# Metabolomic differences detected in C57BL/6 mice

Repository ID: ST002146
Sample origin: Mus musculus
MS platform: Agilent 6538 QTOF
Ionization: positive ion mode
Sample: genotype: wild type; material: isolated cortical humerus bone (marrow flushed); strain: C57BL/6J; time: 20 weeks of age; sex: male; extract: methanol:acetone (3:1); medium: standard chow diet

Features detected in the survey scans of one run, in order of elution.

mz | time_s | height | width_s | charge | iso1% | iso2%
492.287 | 130 | 1.5e3 | 8 | - | - | -
452.210 | 131 | 6.6e3 | 22 | - | - | -
439.936 | 131 | 4.3e3 | 14 | - | - | -
507.919 | 131 | 4.0e3 | 20 | - | - | -
421.232 | 131 | 3.4e3 | 19 | - | - | -
240.963 | 131 | 3.2e3 | 25 | - | - | -
247.108 | 131 | 3.1e3 | 11 | - | - | -
687.929 | 131 | 3.0e3 | 41 | - | - | -
614.388 | 131 | 2.9e3 | 27 | 2 | 97 | -
660.881 | 131 | 2.9e3 | 20 | - | - | -
225.029 | 131 | 2.6e3 | 16 | - | - | -
353.112 | 131 | 2.6e3 | 34 | - | - | -
393.164 | 131 | 2.5e3 | 10 | - | - | -
527.328 | 131 | 2.3e3 | 18 | - | - | -
927.622 | 131 | 2.0e3 | 11 | - | - | -
165.009 | 131 | 1.9e3 | 15 | - | - | -
524.273 | 131 | 1.6e3 | 10 | - | - | -
393.930 | 131 | 1.5e3 | 14 | - | - | -
376.937 | 131 | 1.5e3 | 11 | - | - | -
140.103 | 131 | 1.4e3 | 8 | - | - | -
265.059 | 133 | 5.7e3 | 12 | - | - | -
464.270 | 133 | 5.5e3 | 10 | - | - | -
287.961 | 133 | 4.8e3 | 22 | - | - | -
886.576 | 133 | 3.4e3 | 14 | - | - | -
445.270 | 133 | 2.7e3 | 12 | - | - | -
864.843 | 133 | 2.4e3 | 26 | - | - | -
672.428 | 133 | 2.3e3 | 10 | 2 | 63 | -
796.857 | 133 | 2.3e3 | 19 | - | - | -
644.886 | 133 | 1.7e3 | 12 | - | - | -
658.406 | 133 | 1.6e3 | 10 | - | - | -
423.934 | 133 | 1.5e3 | 8 | - | - | -
698.928 | 133 | 1.2e3 | 8 | - | - | -
453.786 | 134 | 7.2e3 | 31 | - | - | -
456.926 | 134 | 4.0e3 | 16 | - | - | -
957.526 | 134 | 3.5e3 | 26 | 1 | 68 | -
677.877 | 134 | 2.7e3 | 14 | - | - | -
1035.596 | 134 | 2.4e3 | 15 | 1 | 72 | -
508.915 | 134 | 2.2e3 | 27 | - | - | -
361.144 | 134 | 1.9e3 | 25 | - | - | -
898.829 | 134 | 1.9e3 | 11 | - | - | -
461.913 | 134 | 1.8e3 | 14 | - | - | -
303.959 | 135 | 7.4e3 | 18 | - | - | -
139.104 | 135 | 5.6e3 | 14 | - | - | -
432.267 | 135 | 5.5e3 | 25 | 2 | 55 | -
592.899 | 135 | 3.8e3 | 18 | - | - | -
585.361 | 135 | 3.2e3 | 23 | 2 | 84 | -
475.298 | 135 | 2.9e3 | 34 | - | - | -
541.898 | 135 | 2.6e3 | 16 | - | - | -
101.058 | 135 | 2.5e3 | 53 | - | - | -
473.911 | 135 | 2.2e3 | 16 | - | - | -
300.205 | 135 | 2.2e3 | 18 | - | - | -
119.123 | 135 | 2.0e3 | 18 | - | - | -
440.929 | 135 | 1.5e3 | 7 | - | - | -
991.605 | 137 | 7.5e3 | 27 | 1 | 48 | -
388.935 | 137 | 6.0e3 | 16 | - | - | -
265.065 | 137 | 5.3e3 | 8 | - | - | -
116.988 | 137 | 4.5e3 | 20 | - | - | -
524.911 | 137 | 3.3e3 | 15 | - | - | -
609.888 | 137 | 3.2e3 | 18 | - | - | -
314.187 | 137 | 2.7e3 | 12 | - | - | -
677.868 | 137 | 2.7e3 | 18 | - | - | -
556.347 | 137 | 2.7e3 | 5 | - | - | -
185.958 | 137 | 2.6e3 | 31 | - | - | -
379.188 | 137 | 2.5e3 | 16 | - | - | -
728.866 | 137 | 2.2e3 | 29 | - | - | -
881.830 | 137 | 2.0e3 | 26 | 1 | 80 | -
182.113 | 137 | 2.0e3 | 25 | - | - | -
221.097 | 137 | 2.0e3 | 12 | - | - | -
178.136 | 137 | 1.5e3 | 12 | - | - | -
259.086 | 138 | 7.3e3 | 19 | - | - | -
372.943 | 138 | 2.3e3 | 20 | - | - | -
932.822 | 138 | 1.8e3 | 16 | - | - | -
190.140 | 138 | 1.7e3 | 26 | - | - | -
412.237 | 138 | 1.7e3 | 8 | - | - | -
1034.796 | 138 | 1.5e3 | 16 | - | - | -
410.917 | 138 | 1.4e3 | 5 | - | - | -
646.264 | 139 | 3.5e3 | 22 | - | - | -
803.487 | 139 | 2.6e3 | 8 | - | - | -
170.078 | 139 | 2.5e3 | 27 | - | - | -
272.178 | 139 | 2.3e3 | 23 | - | - | -
518.833 | 139 | 2.2e3 | 7 | - | - | -
745.855 | 139 | 1.9e3 | 20 | - | - | -
546.888 | 139 | 1.6e3 | 14 | - | - | -
1000.668 | 139 | 1.4e3 | 5 | - | - | -
830.836 | 139 | 1.4e3 | 12 | - | - | -
511.830 | 141 | 4.8e3 | 25 | 2 | 55 | -
636.400 | 141 | 3.0e3 | 31 | 2 | 74 | -
684.321 | 141 | 2.2e3 | 15 | - | - | -
425.131 | 141 | 1.8e3 | 26 | - | - | -
949.819 | 141 | 1.7e3 | 27 | - | - | -
576.902 | 141 | 1.7e3 | 26 | - | - | -
915.818 | 141 | 1.6e3 | 18 | - | - | -
269.951 | 141 | 1.4e3 | 11 | - | - | -
371.159 | 142 | 5.7e3 | 22 | - | - | -
621.269 | 142 | 4.9e3 | 26 | - | - | -
651.855 | 142 | 4.5e3 | 15 | - | - | -
551.804 | 142 | 4.1e3 | 35 | - | - | -
208.152 | 142 | 3.9e3 | 8 | - | - | -
567.286 | 142 | 3.4e3 | 16 | - | - | -
482.803 | 142 | 2.6e3 | 7 | - | - | -
665.421 | 142 | 2.5e3 | 16 | 2 | 90 | -
1017.803 | 142 | 2.1e3 | 5 | - | - | -
797.849 | 142 | 2.0e3 | 18 | - | - | -
347.164 | 142 | 2.0e3 | 12 | - | - | -
665.915 | 142 | 1.9e3 | 11 | - | - | -
1001.810 | 142 | 1.3e3 | 7 | - | - | -
641.323 | 143 | 7.2e3 | 16 | - | - | -
561.239 | 143 | 7.1e3 | 15 | 1 | 27 | -
489.813 | 143 | 6.4e3 | 11 | 2 | 60 | -
311.923 | 143 | 5.7e3 | 25 | - | - | -
214.248 | 143 | 5.2e3 | 22 | - | - | -
157.136 | 143 | 5.0e3 | 14 | - | - | -
341.357 | 143 | 5.0e3 | 30 | - | - | -
304.292 | 143 | 4.8e3 | 27 | - | - | -
430.908 | 143 | 4.4e3 | 8 | - | - | -
362.917 | 143 | 4.0e3 | 18 | - | - | -
567.294 | 143 | 3.5e3 | 18 | - | - | -
622.266 | 143 | 3.3e3 | 18 | - | - | -
326.373 | 143 | 3.2e3 | 33 | - | - | -
510.336 | 143 | 2.8e3 | 8 | 2 | 61 | -
643.279 | 143 | 2.4e3 | 33 | - | - | -
368.343 | 143 | 2.2e3 | 23 | - | - | -
252.965 | 143 | 1.9e3 | 11 | - | - | -
729.861 | 143 | 1.8e3 | 11 | - | - | -
228.118 | 143 | 1.7e3 | 8 | - | - | -
743.795 | 143 | 1.7e3 | 10 | - | - | -
647.263 | 143 | 1.6e3 | 11 | - | - | -
360.357 | 143 | 1.6e3 | 8 | - | - | -
165.135 | 143 | 1.6e3 | 8 | - | - | -
865.837 | 143 | 1.5e3 | 19 | - | - | -
736.831 | 145 | 6.1e3 | 25 | - | - | -
332.325 | 145 | 5.0e3 | 30 | 1 | 30 | -
480.323 | 145 | 3.5e3 | 33 | - | - | -
151.117 | 145 | 3.5e3 | 25 | - | - | -
578.356 | 145 | 3.1e3 | 31 | 2 | 59 | -
607.374 | 145 | 3.1e3 | 38 | 2 | 55 | -
467.287 | 145 | 3.0e3 | 10 | - | - | -
468.295 | 145 | 2.7e3 | 33 | - | - | -
528.214 | 145 | 2.6e3 | 19 | - | - | -
1001.551 | 145 | 2.5e3 | 27 | - | - | -
600.366 | 145 | 2.4e3 | 22 | - | - | -
549.339 | 145 | 2.3e3 | 19 | - | - | -
298.340 | 145 | 2.2e3 | 22 | - | - | -
298.214 | 145 | 2.1e3 | 20 | - | - | -
257.951 | 145 | 2.0e3 | 7 | - | - | -
413.169 | 145 | 1.9e3 | 5 | - | - | -
128.140 | 145 | 1.8e3 | 14 | - | - | -
593.890 | 145 | 1.7e3 | 20 | - | - | -
625.854 | 145 | 1.6e3 | 7 | - | - | -
848.843 | 145 | 1.3e3 | 20 | - | - | -
949.537 | 146 | 7.7e3 | 7 | 1 | 51 | -
770.812 | 146 | 7.4e3 | 12 | - | - | -
634.839 | 146 | 7.1e3 | 10 | - | - | -
498.868 | 146 | 6.0e3 | 7 | - | - | -
838.804 | 146 | 6.0e3 | 15 | - | - | -
821.808 | 146 | 5.4e3 | 19 | - | - | -
309.226 | 146 | 5.2e3 | 44 | - | - | -
277.917 | 146 | 5.0e3 | 10 | - | - | -
923.783 | 146 | 4.7e3 | 12 | - | - | -
439.185 | 146 | 4.6e3 | 26 | 1 | 41 | -
929.606 | 146 | 4.5e3 | 16 | - | - | -
974.773 | 146 | 4.3e3 | 19 | - | - | -
103.092 | 146 | 4.2e3 | 41 | - | - | -
555.224 | 146 | 2.8e3 | 10 | - | - | -
450.282 | 146 | 2.6e3 | 40 | - | - | -
1144.727 | 146 | 2.5e3 | 11 | - | - | -
465.260 | 146 | 2.4e3 | 23 | - | - | -
1178.736 | 146 | 2.3e3 | 18 | - | - | -
366.330 | 146 | 2.0e3 | 25 | - | - | -
372.373 | 146 | 2.0e3 | 10 | - | - | -
930.597 | 146 | 2.0e3 | 7 | - | - | -
1365.680 | 146 | 1.8e3 | 12 | - | - | -
463.289 | 146 | 1.7e3 | 7 | - | - | -
345.902 | 147 | 6.7e3 | 12 | - | - | -
192.941 | 147 | 6.6e3 | 19 | - | - | -
566.855 | 147 | 6.2e3 | 8 | - | - | -
906.788 | 147 | 4.7e3 | 15 | - | - | -
991.766 | 147 | 3.8e3 | 12 | - | - | -
121.102 | 147 | 3.8e3 | 34 | - | - | -
540.264 | 147 | 3.6e3 | 11 | - | - | -
886.565 | 147 | 3.0e3 | 8 | - | - | -
573.824 | 147 | 2.9e3 | 7 | - | - | -
1127.735 | 147 | 2.8e3 | 14 | - | - | -
1161.734 | 147 | 2.7e3 | 15 | - | - | -
1195.727 | 147 | 2.6e3 | 14 | - | - | -
112.072 | 147 | 2.6e3 | 23 | - | - | -
633.254 | 147 | 2.3e3 | 25 | - | - | -
1246.715 | 147 | 2.1e3 | 15 | - | - | -
1280.702 | 147 | 2.0e3 | 7 | - | - | -
1229.734 | 147 | 1.9e3 | 18 | - | - | -
574.865 | 147 | 1.8e3 | 19 | - | - | -
263.200 | 147 | 1.6e3 | 16 | - | - | -
685.842 | 149 | 8.1e3 | 20 | - | - | -
551.305 | 149 | 7.8e3 | 27 | - | - | -
396.904 | 149 | 7.5e3 | 19 | - | - | -
753.826 | 149 | 6.1e3 | 22 | - | - | -
106.112 | 149 | 4.7e3 | 7 | - | - | -
389.175 | 149 | 3.9e3 | 11 | - | - | -
1110.744 | 149 | 3.5e3 | 11 | - | - | -
1059.752 | 149 | 3.4e3 | 11 | - | - | -
1008.770 | 149 | 3.3e3 | 14 | - | - | -
1093.752 | 149 | 2.9e3 | 20 | - | - | -
1229.713 | 149 | 2.2e3 | 11 | - | - | -
1212.722 | 149 | 2.1e3 | 14 | - | - | -
1331.688 | 149 | 1.8e3 | 7 | - | - | -
879.769 | 149 | 1.3e3 | 10 | - | - | -
539.836 | 149 | 1.2e3 | 10 | - | - | -
668.844 | 150 | 6.5e3 | 22 | - | - | -
889.798 | 150 | 5.3e3 | 26 | - | - | -
189.067 | 150 | 4.3e3 | 19 | - | - | -
957.782 | 150 | 3.9e3 | 23 | - | - | -
940.787 | 150 | 3.9e3 | 19 | - | - | -
1042.762 | 150 | 3.7e3 | 18 | - | - | -
414.244 | 150 | 3.5e3 | 37 | - | - | -
434.750 | 150 | 3.2e3 | 8 | - | - | -
154.082 | 150 | 3.0e3 | 16 | - | - | -
1025.768 | 150 | 3.0e3 | 20 | - | - | -
297.974 | 150 | 2.3e3 | 23 | - | - | -
716.450 | 150 | 2.3e3 | 11 | - | - | -
1348.690 | 150 | 1.7e3 | 8 | - | - | -
379.913 | 152 | 7.8e3 | 30 | - | - | -
117.109 | 152 | 3.2e3 | 61 | - | - | -
286.305 | 152 | 2.8e3 | 30 | - | - | -
477.294 | 152 | 2.7e3 | 19 | - | - | -
387.941 | 152 | 2.7e3 | 11 | - | - | -
256.957 | 152 | 2.6e3 | 26 | - | - | -
1263.710 | 152 | 2.0e3 | 14 | - | - | -
369.880 | 152 | 1.9e3 | 10 | - | - | -
310.230 | 152 | 1.9e3 | 34 | - | - | -
421.903 | 152 | 1.9e3 | 12 | - | - | -
762.847 | 152 | 1.8e3 | 11 | - | - | -
644.886 | 152 | 1.8e3 | 10 | - | - | -
684.822 | 152 | 1.6e3 | 12 | - | - | -
632.248 | 153 | 5.6e3 | 22 | - | - | -
804.819 | 153 | 5.3e3 | 22 | - | - | -
532.355 | 153 | 4.4e3 | 18 | - | - | -
710.839 | 153 | 2.6e3 | 16 | - | - | -
319.953 | 153 | 2.2e3 | 8 | - | - | -
353.910 | 153 | 2.1e3 | 12 | - | - | -
642.856 | 153 | 2.1e3 | 11 | - | - | -
611.314 | 153 | 1.8e3 | 11 | - | - | -
244.186 | 153 | 1.7e3 | 16 | - | - | -
1041.743 | 153 | 1.7e3 | 8 | - | - | -
948.790 | 153 | 1.3e3 | 12 | - | - | -
515.882 | 154 | 7.6e3 | 20 | - | - | -
872.801 | 154 | 5.3e3 | 22 | - | - | -
259.909 | 154 | 4.9e3 | 14 | - | - | -
504.820 | 154 | 4.4e3 | 10 | 2 | 67 | -
855.814 | 154 | 4.0e3 | 11 | - | - | -
685.350 | 154 | 4.0e3 | 14 | - | - | -
540.345 | 154 | 3.4e3 | 25 | - | - | -
1008.784 | 154 | 2.6e3 | 5 | - | - | -
693.843 | 154 | 2.6e3 | 14 | - | - | -
982.785 | 154 | 2.1e3 | 7 | - | - | -
514.303 | 154 | 2.0e3 | 10 | - | - | -
956.777 | 154 | 1.8e3 | 7 | - | - | -
726.802 | 154 | 1.6e3 | 12 | - | - | -
361.229 | 154 | 1.5e3 | 16 | - | - | -
199.125 | 154 | 1.4e3 | 7 | - | - | -
1024.763 | 154 | 1.4e3 | 5 | - | - | -
453.164 | 156 | 7.9e3 | 16 | 1 | 28 | -
583.873 | 156 | 7.4e3 | 20 | - | - | -
268.177 | 156 | 7.3e3 | 56 | 1 | 21 | -
123.939 | 156 | 6.3e3 | 15 | - | - | -
651.855 | 156 | 5.4e3 | 11 | - | - | -
787.831 | 156 | 5.1e3 | 10 | - | - | -
294.932 | 156 | 4.5e3 | 14 | - | - | -
702.850 | 156 | 4.3e3 | 7 | - | - | -
555.232 | 156 | 3.8e3 | 23 | - | - | -
557.874 | 156 | 3.7e3 | 10 | - | - | -
595.332 | 156 | 3.5e3 | 40 | - | - | -
489.882 | 156 | 3.5e3 | 8 | - | - | -
106.948 | 156 | 3.4e3 | 8 | - | - | -
370.951 | 156 | 3.4e3 | 7 | - | - | -
120.983 | 156 | 3.2e3 | 30 | - | - | -
421.896 | 156 | 2.9e3 | 14 | - | - | -
838.824 | 156 | 2.8e3 | 5 | - | - | -
658.406 | 156 | 2.7e3 | 20 | 2 | 92 | -
991.786 | 156 | 2.7e3 | 11 | - | - | -
455.930 | 156 | 2.4e3 | 8 | - | - | -
567.327 | 156 | 2.3e3 | 10 | - | - | -
242.283 | 156 | 2.3e3 | 19 | - | - | -
906.811 | 156 | 2.2e3 | 5 | - | - | -
463.873 | 156 | 2.1e3 | 5 | - | - | -
178.136 | 156 | 1.5e3 | 12 | - | - | -
1023.622 | 156 | 1.4e3 | 8 | - | - | -
453.157 | 157 | 7.2e3 | 22 | 1 | 31 | -
216.918 | 157 | 6.6e3 | 23 | - | - | -
200.950 | 157 | 6.2e3 | 12 | - | - | -
719.843 | 157 | 5.7e3 | 10 | - | - | -
302.965 | 157 | 4.9e3 | 12 | - | - | -
634.865 | 157 | 4.7e3 | 8 | - | - | -
518.334 | 157 | 4.1e3 | 33 | - | - | -
566.880 | 157 | 3.9e3 | 11 | - | - | -
540.878 | 157 | 3.7e3 | 8 | - | - | -
509.778 | 157 | 3.5e3 | 14 | - | - | -
629.889 | 157 | 3.0e3 | 16 | - | - | -
367.230 | 157 | 2.9e3 | 7 | - | - | -
527.328 | 157 | 2.5e3 | 11 | - | - | -
313.325 | 157 | 2.5e3 | 53 | - | - | -
438.937 | 157 | 2.3e3 | 7 | - | - | -
676.854 | 157 | 2.3e3 | 7 | - | - | -
250.950 | 157 | 2.2e3 | 7 | - | - | -
761.829 | 157 | 2.0e3 | 11 | - | - | -
1144.751 | 157 | 1.8e3 | 5 | - | - | -
744.848 | 157 | 1.8e3 | 8 | - | - | -
624.837 | 157 | 1.7e3 | 5 | - | - | -
709.819 | 157 | 1.6e3 | 8 | - | - | -
104.211 | 158 | 7.9e3 | 10 | - | - | -
489.298 | 158 | 3.0e3 | 11 | - | - | -
213.144 | 158 | 2.5e3 | 5 | - | - | -
972.633 | 158 | 2.4e3 | 14 | 1 | 91 | -
174.934 | 158 | 2.2e3 | 10 | - | - | -
542.214 | 158 | 2.1e3 | 20 | - | - | -
378.897 | 158 | 2.1e3 | 10 | - | - | -
420.882 | 158 | 2.0e3 | 7 | - | - | -
316.175 | 158 | 1.9e3 | 7 | - | - | -
573.315 | 160 | 6.1e3 | 33 | - | - | -
484.279 | 160 | 4.8e3 | 15 | - | - | -
461.188 | 160 | 4.2e3 | 12 | - | - | -
523.812 | 160 | 3.9e3 | 22 | - | - | -
146.115 | 160 | 3.7e3 | 23 | - | - | -
581.304 | 160 | 2.6e3 | 11 | - | - | -
499.311 | 160 | 2.4e3 | 15 | - | - | -
741.890 | 160 | 2.0e3 | 7 | - | - | -
642.274 | 160 | 2.0e3 | 27 | - | - | -
491.924 | 160 | 1.9e3 | 42 | - | - | -
809.878 | 160 | 1.8e3 | 5 | - | - | -
400.334 | 161 | 5.1e3 | 37 | - | - | -
905.512 | 161 | 3.3e3 | 15 | 1 | 61 | -
520.942 | 161 | 3.3e3 | 7 | - | - | -
474.934 | 161 | 3.0e3 | 10 | - | - | -
559.913 | 161 | 2.9e3 | 11 | - | - | -
537.930 | 161 | 2.8e3 | 11 | - | - | -
356.204 | 161 | 2.7e3 | 12 | - | - | -
542.919 | 161 | 2.6e3 | 8 | - | - | -
678.955 | 161 | 2.2e3 | 5 | - | - | -
605.918 | 161 | 2.1e3 | 7 | - | - | -
548.337 | 161 | 1.9e3 | 16 | - | - | -
278.225 | 161 | 1.8e3 | 35 | - | - | -
408.011 | 161 | 1.7e3 | 15 | - | - | -
113.105 | 161 | 1.5e3 | 20 | - | - | -
428.990 | 162 | 7.5e3 | 11 | - | - | -
361.005 | 162 | 6.0e3 | 14 | - | - | -
332.953 | 162 | 3.9e3 | 20 | - | - | -
605.267 | 162 | 2.7e3 | 19 | - | - | -
561.033 | 162 | 2.6e3 | 18 | - | - | -
517.004 | 162 | 2.5e3 | 7 | - | - | -
584.991 | 162 | 2.4e3 | 7 | - | - | -
610.971 | 162 | 2.3e3 | 7 | - | - | -
720.963 | 162 | 2.3e3 | 5 | - | - | -
651.402 | 162 | 2.2e3 | 31 | - | - | -
627.962 | 162 | 2.1e3 | 5 | - | - | -
680.424 | 162 | 2.1e3 | 26 | - | - | -
289.119 | 162 | 2.0e3 | 8 | - | - | -
673.908 | 162 | 1.9e3 | 31 | - | - | -
738.966 | 162 | 1.6e3 | 8 | - | - | -
539.052 | 164 | 5.9e3 | 20 | - | - | -
466.010 | 164 | 3.5e3 | 11 | - | - | -
333.969 | 164 | 3.0e3 | 19 | - | - | -
629.017 | 164 | 2.6e3 | 7 | - | - | -
669.969 | 164 | 2.6e3 | 7 | - | - | -
622.908 | 164 | 2.3e3 | 8 | - | - | -
595.833 | 164 | 2.3e3 | 23 | - | - | -
805.944 | 164 | 1.9e3 | 8 | - | - | -
601.986 | 164 | 1.9e3 | 7 | - | - | -
737.954 | 164 | 1.8e3 | 7 | - | - | -
491.986 | 164 | 1.6e3 | 8 | - | - | -
712.936 | 164 | 1.3e3 | 5 | - | - | -
781.985 | 164 | 1.2e3 | 7 | - | - | -
471.069 | 165 | 6.3e3 | 20 | - | - | -
554.364 | 165 | 3.9e3 | 29 | 2 | 86 | -
641.023 | 165 | 3.4e3 | 8 | - | - | -
542.206 | 165 | 2.7e3 | 26 | - | - | -
254.244 | 165 | 2.6e3 | 60 | - | - | -
381.033 | 165 | 2.3e3 | 19 | - | - | -
646.008 | 165 | 1.8e3 | 11 | - | - | -
780.925 | 165 | 1.3e3 | 5 | - | - | -
398.020 | 167 | 7.4e3 | 12 | - | - | -
312.021 | 167 | 5.9e3 | 42 | - | - | -
562.360 | 167 | 5.0e3 | 10 | - | - | -
556.044 | 167 | 4.1e3 | 14 | - | - | -
464.990 | 167 | 3.7e3 | 22 | - | - | -
376.039 | 167 | 3.3e3 | 8 | - | - | -
423.999 | 167 | 3.3e3 | 15 | - | - | -
397.001 | 167 | 3.0e3 | 7 | - | - | -
355.948 | 167 | 3.0e3 | 8 | - | - | -
533.993 | 167 | 2.8e3 | 25 | - | - | -
398.027 | 168 | 6.6e3 | 16 | - | - | -
385.171 | 168 | 4.5e3 | 35 | - | - | -
548.842 | 168 | 4.0e3 | 23 | 2 | 72 | -
483.002 | 168 | 2.6e3 | 8 | - | - | -
426.351 | 168 | 2.6e3 | 40 | - | - | -
413.997 | 168 | 2.4e3 | 12 | - | - | -
1035.631 | 168 | 2.3e3 | 27 | - | - | -
350.959 | 168 | 2.1e3 | 8 | - | - | -
624.029 | 168 | 2.0e3 | 14 | - | - | -
644.117 | 168 | 1.9e3 | 7 | - | - | -
139.910 | 168 | 1.8e3 | 41 | - | - | -
545.815 | 168 | 1.8e3 | 11 | - | - | -
